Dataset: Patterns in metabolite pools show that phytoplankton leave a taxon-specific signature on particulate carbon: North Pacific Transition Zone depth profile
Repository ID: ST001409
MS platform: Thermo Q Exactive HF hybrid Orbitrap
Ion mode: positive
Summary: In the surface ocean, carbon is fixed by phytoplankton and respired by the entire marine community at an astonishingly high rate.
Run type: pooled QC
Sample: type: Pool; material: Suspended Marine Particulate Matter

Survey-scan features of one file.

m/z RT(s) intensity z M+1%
73.065 5 3.8e5 - -
99.080 5 3.1e5 1 7
75.045 5 2.0e5 - -
107.050 5 1.9e5 - -
113.060 6 3.0e5 1 5
214.090 7 2.7e7 1 10
84.081 7 2.0e7 1 6
124.087 7 1.4e7 1 6
179.093 7 1.2e7 - -
84.056 7 1.0e7 - -
85.040 7 4.7e6 - -
99.056 7 3.1e6 1 4
98.072 7 3.0e6 - -
126.066 7 3.0e6 1 5
158.027 7 1.9e6 - -
112.051 7 1.7e6 - -
80.050 7 1.4e6 - -
231.116 7 1.4e6 1 12
137.082 7 1.2e6 - -
113.071 7 1.0e6 - -
71.061 7 9.8e5 - -
81.045 7 9.2e5 - -
118.065 7 9.0e5 1 8
68.050 7 8.3e5 - -
95.050 7 8.3e5 - -
141.000 7 7.5e5 - -
60.045 7 6.9e5 - -
140.082 7 6.7e5 - -
82.066 7 6.7e5 - -
149.082 7 6.0e5 - -
82.053 7 5.8e5 - -
167.093 7 5.5e5 - -
115.076 7 3.9e5 - -
102.092 7 3.4e5 - -
72.045 7 3.3e5 - -
97.065 7 3.3e5 - -
136.022 7 3.2e5 - -
120.056 7 3.0e5 - -
138.066 7 2.8e5 - -
107.061 7 2.6e5 - -
100.040 7 2.5e5 - -
86.061 7 2.2e5 - -
95.086 7 2.0e5 - -
219.047 7 2.0e5 - -
115.051 7 1.9e5 - -
74.097 8 2.4e7 - -
88.076 8 2.5e6 1 4
111.092 8 2.1e6 - -
72.081 8 1.4e6 1 4
114.092 8 7.3e5 - -
125.107 8 6.6e5 - -
99.092 8 5.4e5 - -
100.112 8 3.8e5 - -
70.066 8 3.3e5 - -
112.076 8 2.2e5 - -
87.092 8 1.9e5 - -
357.098 10 2.7e5 - -
61.040 11 1.4e6 - -
94.066 17 8.2e5 1 7
116.107 19 2.2e5 - -
88.076 20 7.3e5 - -
114.092 35 3.9e5 - -
373.093 86 2.1e5 - -
299.200 97 2.1e5 1 28
339.253 97 2.8e5 1 24
391.285 100 2.3e5 1 31
311.222 103 2.1e5 1 23
228.196 103 1.8e5 - -
217.107 104 2.6e5 - -
163.133 106 2.2e5 - -
172.133 111 2.2e5 - -
245.186 111 1.8e5 - -
99.092 112 8.0e5 - -
388.254 114 2.7e5 1 21
135.102 114 2.1e5 - -
190.032 115 4.5e5 1 9
226.180 115 3.2e5 - -
207.059 115 2.5e5 - -
244.191 116 3.0e5 1 15
344.228 117 4.4e5 1 14
283.175 119 2.0e5 - -
300.202 120 4.7e5 1 13
231.170 120 2.0e5 - -
192.159 121 2.0e5 - -
123.092 123 3.0e5 - -
239.149 124 7.4e5 1 12
256.175 124 3.8e5 - -
343.295 125 1.9e5 1 22
114.092 129 1.5e6 1 7
226.144 129 3.1e5 - -
253.191 129 2.6e5 - -
195.123 129 2.0e6 1 8
212.149 129 3.9e5 - -
324.846 129 3.5e5 - -
186.113 129 2.4e5 - -
322.847 130 2.7e5 - -
442.869 130 2.2e5 - -
183.102 132 6.9e5 1 10
202.180 133 4.1e5 - -
181.026 133 3.1e5 - -
210.160 135 3.6e5 - -
227.175 135 3.1e5 - -
137.096 135 1.8e5 - -
182.118 136 3.2e6 1 11
132.102 136 2.0e6 1 6
239.175 136 1.5e6 1 15
165.091 136 5.1e5 1 7
119.086 136 3.8e5 - -
187.144 136 3.2e5 - -
91.055 136 3.2e5 - -
300.192 136 3.2e5 - -
218.139 136 3.0e5 - -
147.080 136 2.2e5 - -
151.096 137 2.3e6 - -
168.123 137 1.5e6 - -
153.074 137 1.2e6 1 9
284.149 137 1.2e6 1 12
239.139 137 1.1e6 1 12
100.076 137 9.0e5 - -
165.114 137 8.7e5 1 7
200.128 137 8.4e5 1 10
247.167 137 5.8e5 - -
185.100 137 4.8e5 - -
203.139 137 4.4e5 - -
166.098 137 4.3e5 1 9
228.123 137 3.5e5 - -
152.082 137 2.4e5 - -
139.087 137 2.3e5 - -
130.086 137 2.1e5 - -
211.144 137 2.1e5 - -
110.060 137 2.0e5 - -
124.087 138 6.4e6 1 6
125.082 138 1.9e6 1 5
206.139 138 1.5e6 1 9
98.072 138 1.0e6 - -
97.076 138 7.1e5 1 6
111.056 138 4.9e5 - -
163.098 138 2.4e5 - -
315.301 138 2.2e5 - -
95.061 139 7.1e6 1 5
101.071 139 1.6e6 1 5
110.072 139 7.3e5 1 6
109.076 139 4.3e5 - -
225.207 139 2.4e5 - -
111.067 139 1.9e5 - -
125.071 140 1.6e6 1 7
94.046 140 6.7e5 - -
226.107 140 3.1e5 - -
90.092 142 8.5e5 - -
128.082 143 2.7e5 - -
126.103 144 2.7e5 - -
656.253 145 2.7e5 - -
194.104 145 2.3e5 - -
84.064 147 4.8e5 - -
69.045 148 2.0e5 - -
123.055 162 3.1e5 - -
125.071 169 3.8e5 - -
239.175 172 4.7e5 - -
94.046 176 4.1e5 - -
97.076 177 4.7e5 1 6
101.071 182 9.7e5 - -
94.046 190 4.5e5 - -
103.956 196 1.8e5 - -
144.982 199 1.0e7 1 4
233.915 199 5.1e6 1 5
237.911 199 1.0e6 1 5
324.846 199 7.4e5 1 6
322.847 199 5.5e5 1 6
444.867 199 2.7e5 - -
442.869 199 2.7e5 - -
353.936 200 2.8e6 - -
355.934 200 1.2e6 1 5
190.957 210 1.9e5 - -
252.109 214 1.8e5 - -
121.040 215 7.8e5 - -
94.046 215 4.6e5 - -
171.084 217 4.0e6 1 8
153.074 217 2.2e6 1 8
139.050 217 5.8e5 1 8
172.091 219 2.1e5 - -
338.342 220 4.7e5 - -
282.279 220 3.8e5 1 20
111.092 224 9.5e5 1 6
150.112 224 6.4e5 1 8
193.120 225 3.0e5 1 22
315.301 226 3.6e5 1 20
181.127 227 2.1e5 - -
233.915 231 1.6e6 - -
235.913 231 1.4e6 1 6
265.003 238 7.1e5 - -
188.958 238 2.0e5 - -
124.039 242 3.9e5 - -
214.064 251 6.3e5 1 9
94.046 259 4.7e5 - -
144.982 261 1.1e7 1 4
233.915 261 5.3e6 1 5
353.936 261 2.9e6 1 4
237.911 261 1.1e6 1 6
165.008 261 1.9e5 - -
324.846 262 8.7e5 1 6
